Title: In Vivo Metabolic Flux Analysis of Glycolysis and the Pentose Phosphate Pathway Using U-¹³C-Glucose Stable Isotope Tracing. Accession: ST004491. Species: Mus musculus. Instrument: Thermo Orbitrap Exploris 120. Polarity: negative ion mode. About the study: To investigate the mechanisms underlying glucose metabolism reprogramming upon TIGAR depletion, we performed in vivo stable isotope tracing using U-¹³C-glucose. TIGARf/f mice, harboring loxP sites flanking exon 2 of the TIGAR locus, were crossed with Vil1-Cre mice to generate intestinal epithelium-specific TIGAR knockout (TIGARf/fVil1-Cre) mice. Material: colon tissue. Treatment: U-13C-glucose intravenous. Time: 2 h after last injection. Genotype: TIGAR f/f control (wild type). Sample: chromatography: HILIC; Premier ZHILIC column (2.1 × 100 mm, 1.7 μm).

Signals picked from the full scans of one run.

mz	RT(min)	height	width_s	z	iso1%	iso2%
535.0371	5.78	5.0e5	2	1	24	-
196.8894	5.78	3.5e5	4	-	-	-
575.0811	5.78	2.8e5	2	-	-	-
89.0244	5.79	1.7e6	6	-	-	-
168.9813	5.79	1.5e6	1	1	8	-
192.0180	5.79	1.0e6	1	-	-	-
198.8991	5.79	7.2e5	4	-	-	-
405.9823	5.79	4.1e5	3	-	-	-
617.0180	5.79	2.7e5	2	-	-	-
193.0262	5.79	2.5e5	2	-	-	-
519.0412	5.79	1.1e6	2	1	11	-
730.0772	5.79	5.4e5	2	-	-	-
120.9809	5.79	3.9e5	2	-	-	-
387.9717	5.79	2.5e5	2	-	-	-
308.0055	5.80	1.1e6	3	-	-	-
289.9949	5.80	9.3e5	2	-	-	-
632.1001	5.80	7.4e5	2	1	16	-
266.9461	5.80	3.2e5	2	-	-	-
452.0478	5.80	3.1e5	2	-	-	-
501.0309	5.80	2.9e5	1	-	-	-
560.8768	5.80	2.9e5	4	-	-	-
786.9947	5.80	2.5e5	2	-	-	-
843.1356	5.80	2.4e5	2	-	-	-
340.9370	5.80	8.7e5	2	1	10	-
196.8987	5.80	6.4e5	2	-	-	-
364.9229	5.80	4.5e5	2	-	-	-
265.9483	5.80	3.6e5	2	-	-	-
309.9538	5.80	3.1e5	2	-	-	-
196.9019	5.80	2.9e5	2	-	-	-
165.0405	5.80	2.6e5	4	-	-	-
112.0517	5.81	1.4e6	23	-	-	-
363.9251	5.81	3.8e5	3	-	-	-
673.9356	5.81	2.6e5	2	-	-	-
134.0472	5.81	6.1e5	6	-	-	-
563.0443	5.81	3.4e5	7	-	-	-
265.0426	5.81	6.4e5	2	-	-	-
409.0431	5.81	3.7e5	3	-	-	-
99.9257	5.81	2.7e5	2	-	-	-
462.8998	5.81	2.3e5	3	-	-	-
278.8096	5.82	1.6e6	4	1	22	7
